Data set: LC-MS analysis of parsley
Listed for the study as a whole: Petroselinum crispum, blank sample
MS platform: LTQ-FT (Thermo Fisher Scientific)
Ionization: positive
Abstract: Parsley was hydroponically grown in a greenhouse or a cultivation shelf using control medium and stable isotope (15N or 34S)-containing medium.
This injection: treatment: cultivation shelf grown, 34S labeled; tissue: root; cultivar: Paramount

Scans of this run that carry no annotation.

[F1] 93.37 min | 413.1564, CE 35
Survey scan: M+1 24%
big peaks [>30%]: 221.0149 | small peaks [<10%]: 394.3700 / 395.4005

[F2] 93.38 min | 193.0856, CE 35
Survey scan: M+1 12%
big peaks [>30%]: 163.0305 / 164.9883 | mid-size peaks [10-30%]: 135.0974 | small peaks [<10%]: 105.1350 / 106.9717 / 133.0261 / 148.0920

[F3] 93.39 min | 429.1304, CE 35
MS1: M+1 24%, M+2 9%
big peaks [>30%]: 236.9866 | mid-size peaks [10-30%]: 411.3728 | small peaks [<10%]: 135.0580 / 243.1142 / 267.7698 / 299.0678 / 301.2984 / 305.2541 / 341.0924 / 354.7827 / 358.8475 / 368.6660 / 370.2802 / 371.4029 / 383.2913 / 393.2456 / 396.9091 / 410.3511 / 412.3188

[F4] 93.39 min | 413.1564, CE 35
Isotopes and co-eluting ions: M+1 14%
big peaks [>30%]: 221.0399 | small peaks [<10%]: 394.3531 / 395.3504

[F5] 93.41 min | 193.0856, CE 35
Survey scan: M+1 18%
big peaks [>30%]: 163.0177 / 164.9977 | mid-size peaks [10-30%]: 134.9942 | small peaks [<10%]: 105.0430 / 107.0391 / 133.0295 / 137.0855 / 148.0835

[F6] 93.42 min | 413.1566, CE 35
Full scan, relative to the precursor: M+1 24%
big peaks [>30%]: 221.0612 | small peaks [<10%]: 394.3353 / 395.3328

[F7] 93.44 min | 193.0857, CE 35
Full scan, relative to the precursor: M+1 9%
big peaks [>30%]: 163.0403 / 165.0640 | mid-size peaks [10-30%]: 135.0865 | small peaks [<10%]: 105.0721 / 107.0149 / 132.9219 / 137.0109 / 148.0560

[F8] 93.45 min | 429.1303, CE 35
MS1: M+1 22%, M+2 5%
big peaks [>30%]: 236.9964 | mid-size peaks [10-30%]: 411.3513 | small peaks [<10%]: 193.1231 / 207.0770 / 255.1683 / 267.2703 / 281.0897 / 298.0706 / 312.8284 / 315.8769 / 341.0909 / 369.3715 / 379.2760 / 382.3281 / 383.4430 / 401.3587 / 410.4381 / 412.4049

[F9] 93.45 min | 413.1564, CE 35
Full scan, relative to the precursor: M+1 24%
big peaks [>30%]: 221.0515 | small peaks [<10%]: 394.3096 / 395.3352

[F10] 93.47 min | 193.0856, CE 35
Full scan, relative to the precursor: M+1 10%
big peaks [>30%]: 163.0965 / 164.9756 | mid-size peaks [10-30%]: 135.0462 | small peaks [<10%]: 104.9895 / 107.0097 / 133.0835 / 148.0536 / 151.0136

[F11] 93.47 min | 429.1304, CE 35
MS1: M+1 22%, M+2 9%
big peaks [>30%]: 237.0592 | mid-size peaks [10-30%]: 411.2895 | small peaks [<10%]: 193.0860 / 195.0949 / 221.2027 / 223.0553 / 256.1744 / 267.2209 / 271.2947 / 301.1373 / 341.1019 / 355.2602 / 368.4518 / 369.2650 / 383.2070 / 387.2806 / 392.3846 / 393.4621 / 397.2187 / 398.2042 / 401.2957 / 410.2823

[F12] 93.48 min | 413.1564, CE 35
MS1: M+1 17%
big peaks [>30%]: 221.0345 | small peaks [<10%]: 394.4297 / 395.3644

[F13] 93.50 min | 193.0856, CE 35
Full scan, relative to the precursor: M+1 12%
big peaks [>30%]: 163.0229 / 165.0102 | mid-size peaks [10-30%]: 135.0231 | small peaks [<10%]: 107.0456 / 133.0471 / 137.0146 / 148.0165

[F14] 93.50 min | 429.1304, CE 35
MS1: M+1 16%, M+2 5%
big peaks [>30%]: 236.9919 | mid-size peaks [10-30%]: 411.3315 | small peaks [<10%]: 193.1108 / 239.2896 / 269.3266 / 272.2459 / 275.2163 / 283.2128 / 299.2065 / 315.3340 / 319.3468 / 325.2243 / 341.1692 / 358.8120 / 368.3735 / 369.3418 / 370.4578 / 383.4305 / 388.0030 / 393.3331 / 396.9179 / 410.3167

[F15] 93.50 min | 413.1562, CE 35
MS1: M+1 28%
big peaks [>30%]: 221.0393 | small peaks [<10%]: 394.3064 / 395.3589

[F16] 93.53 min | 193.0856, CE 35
big peaks [>30%]: 163.0982 / 164.9843 | mid-size peaks [10-30%]: 135.0616 | small peaks [<10%]: 105.0797 / 106.9877 / 133.0359 / 137.0740 / 148.0047

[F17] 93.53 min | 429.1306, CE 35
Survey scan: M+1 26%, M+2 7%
big peaks [>30%]: 237.0352 | mid-size peaks [10-30%]: 411.3804 | small peaks [<10%]: 193.1700 / 255.1888 / 295.3572 / 302.1761 / 311.2997 / 313.2408 / 329.3911 / 341.0575 / 355.0927 / 369.4411 / 382.8175 / 383.4202 / 386.4603 / 393.6602 / 395.7224 / 397.3642 / 401.0595 / 410.3222 / 412.3766 / 418.8383

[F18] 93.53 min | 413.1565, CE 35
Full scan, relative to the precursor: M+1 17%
big peaks [>30%]: 221.0230 | small peaks [<10%]: 394.3428 / 395.3242

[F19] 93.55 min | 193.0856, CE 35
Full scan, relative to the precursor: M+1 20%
big peaks [>30%]: 162.9975 / 164.9919 | mid-size peaks [10-30%]: 134.9854 | small peaks [<10%]: 105.0272 / 106.9334 / 133.0019 / 136.9879 / 148.0241

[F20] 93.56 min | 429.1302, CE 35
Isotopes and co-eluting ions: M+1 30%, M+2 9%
big peaks [>30%]: 237.0423 | mid-size peaks [10-30%]: 411.4230 | small peaks [<10%]: 223.1571 / 239.1094 / 257.2239 / 290.2195 / 295.3200 / 315.0927 / 317.3629 / 318.9821 / 335.3248 / 341.0856 / 358.8367 / 368.2584 / 371.4575 / 379.2879 / 383.6546 / 384.9572 / 397.2846 / 401.2042 / 410.3744 / 412.4338

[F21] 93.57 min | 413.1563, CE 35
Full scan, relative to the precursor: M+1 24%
big peaks [>30%]: 221.0579 | small peaks [<10%]: 394.4586 / 395.3615

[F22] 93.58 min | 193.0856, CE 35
big peaks [>30%]: 163.0146 / 164.9926 | mid-size peaks [10-30%]: 135.0026 | small peaks [<10%]: 105.0314 / 107.0218 / 132.9763 / 148.0677

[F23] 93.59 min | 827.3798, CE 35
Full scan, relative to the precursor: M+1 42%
big peaks [>30%]: 271.1717 / 568.3880 / 695.3704 / 808.4930 | mid-size peaks [10-30%]: 569.3589 / 809.5563 | small peaks [<10%]: 313.2205 / 379.3586 / 388.3539 / 389.3868 / 403.2963 / 445.5085 / 446.4566 / 464.8594 / 493.4513 / 550.2167 / 558.2280 / 659.3834 / 677.4125 / 733.4556 / 751.7430 / 752.6051

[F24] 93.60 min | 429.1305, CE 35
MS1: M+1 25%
big peaks [>30%]: 237.0722 | mid-size peaks [10-30%]: 341.2479 / 410.3705 / 411.3208 | small peaks [<10%]: 162.9586 / 255.2626 / 270.8625 / 303.2258 / 314.1513 / 317.2573 / 355.2689 / 365.1328 / 369.3936 / 370.8246 / 383.4326 / 384.4119 / 386.3762 / 392.2793 / 393.3449 / 397.4050 / 401.3732 / 412.2749

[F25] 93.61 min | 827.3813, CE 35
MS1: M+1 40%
big peaks [>30%]: 271.1005 / 568.3594 / 695.4285 | mid-size peaks [10-30%]: 569.4753 / 808.4906 / 809.4796 | small peaks [<10%]: 313.0873 / 371.4282 / 389.4065 / 403.3598 / 429.4478 / 447.3578 / 493.3552 / 494.2645 / 499.5424 / 514.4399 / 550.3420 / 551.4358 / 677.4839 / 733.5719 / 752.4952 / 790.5920

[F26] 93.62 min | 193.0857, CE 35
big peaks [>30%]: 163.0473 / 164.9789 | mid-size peaks [10-30%]: 134.9832 | small peaks [<10%]: 104.9599 / 107.0126 / 133.1399 / 137.0827 / 148.1066 / 151.0571

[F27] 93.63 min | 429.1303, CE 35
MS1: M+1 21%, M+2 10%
big peaks [>30%]: 237.0264 | mid-size peaks [10-30%]: 341.0397 / 411.3159 | small peaks [<10%]: 184.8311 / 193.0711 / 239.1435 / 252.0600 / 288.1400 / 337.3837 / 370.8693 / 373.3668 / 379.3534 / 382.0510 / 383.3755 / 392.1036 / 393.1684 / 397.3702 / 399.2751 / 400.2453 / 401.3974 / 410.3090 / 412.3362

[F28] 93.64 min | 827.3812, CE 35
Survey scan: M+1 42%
big peaks [>30%]: 271.0712 / 568.3156 / 695.3456 | mid-size peaks [10-30%]: 808.5612 | small peaks [<10%]: 313.2454 / 379.3167 / 388.3682 / 389.4417 / 403.0179 / 407.4307 / 493.5234 / 499.4664 / 551.3268 / 569.3295 / 659.3729 / 677.3969 / 679.5679 / 697.7990 / 705.6678 / 733.4903 / 752.5517 / 809.5391

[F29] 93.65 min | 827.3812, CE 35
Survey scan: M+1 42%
big peaks [>30%]: 271.1548 / 695.3860 | mid-size peaks [10-30%]: 696.3801 | small peaks [<10%]: 272.1166 / 313.0951 / 371.4572 / 379.1884 / 389.3338 / 403.2407 / 407.4309 / 568.4567 / 569.3810 / 659.3463 / 677.4619 / 678.3584 / 809.6173 / 810.5335

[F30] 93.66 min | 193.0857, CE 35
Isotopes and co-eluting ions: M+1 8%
big peaks [>30%]: 163.0921 / 165.0182 | mid-size peaks [10-30%]: 135.0547 | small peaks [<10%]: 104.9894 / 107.0284 / 133.0641 / 136.9864 / 148.1012 / 151.0573 / 175.1353

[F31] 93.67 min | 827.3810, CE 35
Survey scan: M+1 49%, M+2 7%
big peaks [>30%]: 271.1173 / 695.4178 | mid-size peaks [10-30%]: 568.4040 / 808.4681 | small peaks [<10%]: 313.1721 / 379.2076 / 388.4241 / 389.3458 / 403.2631 / 493.2673 / 499.3040 / 514.6200 / 550.5231 / 569.3875 / 659.4826 / 677.4615 / 697.8322 / 764.4358 / 780.3943 / 791.5706 / 809.4901

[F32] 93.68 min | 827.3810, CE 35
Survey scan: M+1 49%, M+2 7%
big peaks [>30%]: 271.1013 / 695.3830 | small peaks [<10%]: 272.1815 / 313.1755 / 371.3949 / 379.2851 / 403.1263 / 568.3978 / 569.4211 / 659.1636 / 677.4790 / 678.4359 / 696.4623 / 791.4727 / 809.5666 / 810.5392

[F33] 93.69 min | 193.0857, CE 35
big peaks [>30%]: 163.1319 / 164.9608 | mid-size peaks [10-30%]: 134.9945 | small peaks [<10%]: 105.0468 / 106.9536 / 133.0250 / 137.0426 / 148.0874 / 151.0643 / 174.9947

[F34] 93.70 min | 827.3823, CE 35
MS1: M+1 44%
big peaks [>30%]: 271.1459 / 695.3768 | mid-size peaks [10-30%]: 568.3623 / 808.4897 | small peaks [<10%]: 313.1794 / 379.2557 / 389.4153 / 403.2648 / 493.4366 / 499.5744 / 551.4744 / 569.4083 / 659.3780 / 677.3752 / 705.3950 / 733.5439 / 751.3807 / 764.7282 / 790.5803 / 791.4098 / 809.5931

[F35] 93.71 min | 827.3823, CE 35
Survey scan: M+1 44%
big peaks [>30%]: 271.0745 / 695.3589 | mid-size peaks [10-30%]: 696.4738 | small peaks [<10%]: 272.1834 / 313.1185 / 371.4259 / 379.2712 / 389.4486 / 403.2242 / 568.4122 / 569.5367 / 570.4713 / 677.4456 / 678.5117 / 809.5612 / 810.5831

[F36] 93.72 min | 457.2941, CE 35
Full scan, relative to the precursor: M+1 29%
big peaks [>30%]: 425.3494 | mid-size peaks [10-30%]: 229.1745 / 247.0941 / 407.4083 / 439.3016 | small peaks [<10%]: 157.1685 / 173.1886 / 187.0858 / 193.1875 / 201.1545 / 211.2152 / 245.1615 / 255.2452 / 265.1277 / 273.2517 / 315.3613 / 327.3701 / 361.2828 / 389.3687 / 397.3820 / 411.2244 / 421.4066

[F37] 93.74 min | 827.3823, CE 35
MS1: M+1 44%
big peaks [>30%]: 271.1844 / 695.3522 | mid-size peaks [10-30%]: 568.3589 | small peaks [<10%]: 313.2060 / 337.2665 / 353.2559 / 371.4018 / 379.2707 / 388.4178 / 389.3637 / 403.3636 / 493.2704 / 503.3342 / 516.5054 / 569.3929 / 659.4510 / 677.4223 / 679.3296 / 751.5156 / 790.5675 / 808.5505 / 809.6479

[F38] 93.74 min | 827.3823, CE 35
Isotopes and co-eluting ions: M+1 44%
big peaks [>30%]: 271.0948 / 695.3550 | mid-size peaks [10-30%]: 696.4257 | small peaks [<10%]: 272.1867 / 313.0859 / 371.3756 / 379.2480 / 389.3566 / 403.2952 / 407.2623 / 568.4100 / 569.4011 / 677.4466 / 678.4165 / 809.4762 / 810.4373

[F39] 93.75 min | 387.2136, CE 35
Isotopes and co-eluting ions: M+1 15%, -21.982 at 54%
big peaks [>30%]: 327.2086 | small peaks [<10%]: 255.1420 / 267.2329 / 284.1571 / 299.2237 / 314.0598 / 343.3274 / 344.2970 / 345.3207 / 359.2255 / 368.4537 / 369.4177

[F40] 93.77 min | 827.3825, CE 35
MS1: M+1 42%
big peaks [>30%]: 271.1028 / 695.4415 | mid-size peaks [10-30%]: 568.3984 | small peaks [<10%]: 313.1432 / 371.4594 / 379.3193 / 388.3719 / 403.4352 / 407.4866 / 493.3289 / 569.3220 / 659.5027 / 677.4082 / 808.5120 / 809.5505

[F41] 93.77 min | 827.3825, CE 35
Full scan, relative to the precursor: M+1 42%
big peaks [>30%]: 271.1304 / 695.4191 | small peaks [<10%]: 272.0907 / 313.2266 / 371.3816 / 379.1854 / 389.4761 / 403.1926 / 568.5348 / 569.4863 / 659.3853 / 677.4420 / 696.4930 / 809.4882 / 810.5188

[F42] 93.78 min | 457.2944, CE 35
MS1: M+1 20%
big peaks [>30%]: 425.3481 | mid-size peaks [10-30%]: 211.1910 / 229.1288 / 247.1566 / 407.4080 / 439.3487 | small peaks [<10%]: 157.1084 / 159.0329 / 183.0783 / 186.9983 / 201.2246 / 209.1390 / 245.1122 / 255.2840 / 273.2238 / 315.2632 / 379.3359 / 389.2832 / 397.3627 / 399.2354 / 421.4243 / 438.2379

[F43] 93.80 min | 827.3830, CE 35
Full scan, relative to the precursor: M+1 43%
big peaks [>30%]: 271.1107 / 695.3873 | mid-size peaks [10-30%]: 568.3901 | small peaks [<10%]: 313.2185 / 337.1652 / 367.2922 / 371.4005 / 379.2224 / 403.2911 / 407.3601 / 499.4484 / 569.4905 / 659.5957 / 677.4946 / 697.4526 / 751.6644 / 791.5013 / 808.4434 / 809.6234

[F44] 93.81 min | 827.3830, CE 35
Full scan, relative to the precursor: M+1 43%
big peaks [>30%]: 271.1234 / 695.3661 | mid-size peaks [10-30%]: 696.3651 | small peaks [<10%]: 272.1580 / 313.1671 / 371.3430 / 379.1280 / 389.3656 / 403.2614 / 407.4603 / 568.4317 / 569.4371 / 659.5742 / 677.4496 / 678.5956 / 809.5750 / 810.5300

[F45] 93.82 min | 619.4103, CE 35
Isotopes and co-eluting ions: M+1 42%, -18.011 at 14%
big peaks [>30%]: 425.2934 / 601.5405 | mid-size peaks [10-30%]: 409.4249 / 583.5046 / 600.7755 | small peaks [<10%]: 291.2659 / 307.2739 / 377.1520 / 419.3072 / 466.2661 / 489.2634 / 491.0226 / 512.2194 / 521.4661 / 555.1307 / 557.5675 / 559.6036 / 565.5599 / 572.5268 / 573.3701 / 587.5430 / 602.6136

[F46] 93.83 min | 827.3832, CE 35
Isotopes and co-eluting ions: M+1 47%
big peaks [>30%]: 271.0618 / 695.3561 | small peaks [<10%]: 313.2325 / 371.4077 / 379.2657 / 389.3032 / 403.2109 / 533.5092 / 551.3326 / 568.4094 / 569.4214 / 659.3523 / 677.4655 / 696.0936 / 733.5836 / 751.4584 / 808.5185 / 809.3893

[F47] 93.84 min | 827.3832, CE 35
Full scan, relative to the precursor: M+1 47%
big peaks [>30%]: 271.1070 / 695.3683 | mid-size peaks [10-30%]: 696.4995 | small peaks [<10%]: 272.0670 / 313.1583 / 371.3931 / 379.2859 / 403.1868 / 407.3602 / 569.5195 / 659.3586 / 677.4233 / 678.5507 / 809.5203

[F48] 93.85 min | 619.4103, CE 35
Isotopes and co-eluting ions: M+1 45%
big peaks [>30%]: 425.3008 / 601.6840 | mid-size peaks [10-30%]: 409.4279 / 601.0149 | small peaks [<10%]: 391.2933 / 393.3839 / 397.4614 / 461.4706 / 521.5158 / 541.6306 / 558.6371 / 559.5768 / 561.3674 / 564.5728 / 565.5822 / 572.8582 / 573.5783 / 578.5706 / 582.8268 / 583.6514 / 587.4942 / 602.4877

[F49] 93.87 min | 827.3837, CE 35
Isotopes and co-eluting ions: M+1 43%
big peaks [>30%]: 271.1501 / 695.3972 | small peaks [<10%]: 283.0562 / 313.2061 / 379.2198 / 403.2111 / 407.4707 / 418.9424 / 533.5821 / 568.4958 / 569.5170 / 677.4722 / 679.5828 / 696.1689 / 697.3250 / 698.1920 / 808.5837 / 809.6611

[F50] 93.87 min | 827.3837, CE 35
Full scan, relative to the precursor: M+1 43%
big peaks [>30%]: 271.0610 / 695.4026 | mid-size peaks [10-30%]: 272.2027 / 696.5031 | small peaks [<10%]: 313.1407 / 361.2324 / 367.3109 / 371.2794 / 379.2028 / 389.4340 / 403.2889 / 568.6147 / 569.5135 / 659.5245 / 660.6167 / 677.4455 / 791.4638 / 795.5274 / 809.5078 / 810.5062

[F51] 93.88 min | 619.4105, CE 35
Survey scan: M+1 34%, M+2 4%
big peaks [>30%]: 425.3365 / 601.3294 | mid-size peaks [10-30%]: 409.3897 / 583.6216 | small peaks [<10%]: 391.3337 / 397.4085 / 415.3192 / 416.7459 / 419.3565 / 423.4840 / 487.5955 / 489.1080 / 520.7946 / 521.7448 / 531.4429 / 558.4982 / 559.5715 / 572.4756 / 573.4140 / 578.6336 / 587.5374 / 600.3160

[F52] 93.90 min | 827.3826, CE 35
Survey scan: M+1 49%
big peaks [>30%]: 271.0899 / 695.4783 | small peaks [<10%]: 313.1859 / 321.1760 / 337.2784 / 353.3639 / 379.2192 / 389.4456 / 403.3465 / 515.3478 / 568.4615 / 569.4420 / 659.6459 / 677.4433 / 694.8735 / 705.4203 / 707.6678 / 752.3273 / 782.4054 / 808.4354 / 809.3863 / 810.0040

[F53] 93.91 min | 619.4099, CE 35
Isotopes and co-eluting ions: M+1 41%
big peaks [>30%]: 409.3976 / 425.3092 / 601.5356 | mid-size peaks [10-30%]: 600.8017 | small peaks [<10%]: 349.3718 / 391.2192 / 419.2910 / 423.4308 / 431.4315 / 434.4859 / 524.4114 / 541.5091 / 558.6701 / 559.5912 / 565.1854 / 573.6984 / 575.6451 / 578.0145 / 583.0329 / 583.7801 / 587.6833 / 602.4149

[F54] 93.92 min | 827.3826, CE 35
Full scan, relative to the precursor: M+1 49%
big peaks [>30%]: 271.1177 / 695.3576 | mid-size peaks [10-30%]: 272.1877 / 696.4058 | small peaks [<10%]: 313.3180 / 337.3029 / 367.3562 / 371.4391 / 378.9713 / 389.3553 / 403.3706 / 407.3531 / 568.4738 / 569.4428 / 648.7300 / 677.4022 / 678.2147 / 737.1320 / 752.6436 / 767.6425 / 809.6392 / 810.5379

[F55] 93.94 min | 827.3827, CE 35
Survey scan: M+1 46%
big peaks [>30%]: 271.1304 / 695.4151 | mid-size peaks [10-30%]: 808.5400 / 809.7125 | small peaks [<10%]: 313.2080 / 371.3991 / 379.2058 / 389.4527 / 492.5810 / 517.5159 / 568.4670 / 569.3692 / 677.4727 / 697.5115 / 701.5121 / 705.7831 / 765.5512 / 773.1869 / 783.0482 / 790.5782 / 791.6315 / 794.5486

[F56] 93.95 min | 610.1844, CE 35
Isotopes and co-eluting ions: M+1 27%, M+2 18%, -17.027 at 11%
big peaks [>30%]: 355.1379 | mid-size peaks [10-30%]: 267.1539 / 281.2017 | small peaks [<10%]: 221.0870 / 251.1579 / 285.0528 / 339.2817 / 371.0609 / 415.1981 / 437.3256 / 458.3215 / 488.9550 / 549.3474 / 551.5306 / 563.4312 / 577.1544 / 591.3724 / 592.4144

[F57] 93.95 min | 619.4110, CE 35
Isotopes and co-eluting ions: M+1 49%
big peaks [>30%]: 409.2435 / 425.2526 / 583.5383 / 601.4702 | mid-size peaks [10-30%]: 555.4166 / 587.6374 / 600.5506 | small peaks [<10%]: 307.1686 / 311.2477 / 349.3146 / 353.3207 / 379.3738 / 471.3890 / 485.3576 / 506.7254 / 531.5875 / 559.5422 / 561.3318 / 565.5949 / 566.6478 / 569.5494 / 602.5107

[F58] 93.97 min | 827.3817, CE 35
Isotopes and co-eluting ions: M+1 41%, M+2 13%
big peaks [>30%]: 271.0716 / 695.4460 | mid-size peaks [10-30%]: 808.5682 | small peaks [<10%]: 294.9767 / 311.1954 / 313.0564 / 379.2690 / 403.3245 / 407.1623 / 465.3618 / 491.4096 / 498.7432 / 513.2808 / 568.2715 / 657.3175 / 677.3893 / 679.3406 / 719.2932 / 733.4555 / 742.7228 / 790.7006 / 809.4561

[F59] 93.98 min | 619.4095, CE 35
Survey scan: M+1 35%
big peaks [>30%]: 409.3261 / 425.2925 / 583.4987 / 600.7687 / 601.4965 | mid-size peaks [10-30%]: 587.7736 | small peaks [<10%]: 325.2576 / 345.2552 / 364.2444 / 379.2673 / 397.2920 / 447.4158 / 489.3951 / 524.4722 / 541.4603 / 558.9983 / 562.4921 / 565.6064 / 566.6912 / 572.8510 / 582.3768 / 587.0922

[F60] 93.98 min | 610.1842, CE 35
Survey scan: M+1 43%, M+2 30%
big peaks [>30%]: 355.1089 | mid-size peaks [10-30%]: 267.0631 / 281.1385 | small peaks [<10%]: 221.1253 / 251.0245 / 269.0085 / 284.9847 / 371.0801 / 415.0136 / 477.2847 / 488.2191 / 505.5548 / 535.6039 / 540.5184 / 549.3745 / 550.4075 / 551.5208 / 573.3847 / 577.2902 / 591.5256 / 592.5799
